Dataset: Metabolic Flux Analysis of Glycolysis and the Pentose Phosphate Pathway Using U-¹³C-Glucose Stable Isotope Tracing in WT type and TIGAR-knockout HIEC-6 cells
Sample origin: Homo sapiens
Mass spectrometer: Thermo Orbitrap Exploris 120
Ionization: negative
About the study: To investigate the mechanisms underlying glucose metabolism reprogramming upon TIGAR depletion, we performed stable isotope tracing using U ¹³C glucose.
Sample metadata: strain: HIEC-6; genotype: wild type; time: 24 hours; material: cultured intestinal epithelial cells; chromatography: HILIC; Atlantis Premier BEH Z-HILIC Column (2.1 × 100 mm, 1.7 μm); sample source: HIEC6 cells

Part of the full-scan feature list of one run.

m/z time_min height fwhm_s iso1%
136.8917 8.60 2.2e6 4 -
136.8917 8.64 2.2e6 2 -
134.8947 8.64 6.9e6 4 -
116.9286 8.67 9.1e6 3 -
134.8948 8.67 6.2e6 1 -
134.8948 8.72 6.1e6 1 -
116.9286 8.75 9.3e6 1 -
136.8917 8.78 2.0e6 3 -
116.9286 8.80 9.1e6 1 -
116.9286 8.81 8.8e6 1 -
134.8948 8.81 5.9e6 1 -
136.8917 8.82 2.3e6 3 -
116.9286 8.83 9.0e6 2 -
136.8917 8.85 2.1e6 1 -
134.8947 8.85 6.5e6 2 -
116.9286 8.89 9.1e6 4 0
116.9286 8.92 8.9e6 3 -
134.8948 8.92 6.4e6 1 -
194.9058 8.94 2.7e6 6 -
116.9286 8.94 9.0e6 2 -
134.8948 8.96 6.2e6 1 -
116.9286 8.97 9.0e6 1 -
134.8947 8.97 6.2e6 2 -
116.9286 8.98 9.3e6 1 -
116.9286 9.02 8.6e6 1 -
194.9058 9.03 2.3e6 20 -
116.9286 9.03 9.1e6 3 -
134.8947 9.04 6.3e6 4 -
134.8947 9.06 6.2e6 2 -
116.9286 9.08 9.1e6 4 0
134.8947 9.09 6.0e6 6 -
116.9286 9.11 9.4e6 1 -
116.9286 9.12 9.5e6 4 -
134.8947 9.21 5.6e6 4 -
134.8947 9.24 4.9e6 1 -
134.8947 9.31 5.5e6 2 -
116.9286 9.32 9.1e6 2 -
116.9286 9.36 9.1e6 3 -
134.8947 9.37 5.4e6 8 -
194.9058 9.38 2.1e6 4 -
116.9286 9.42 9.2e6 6 -
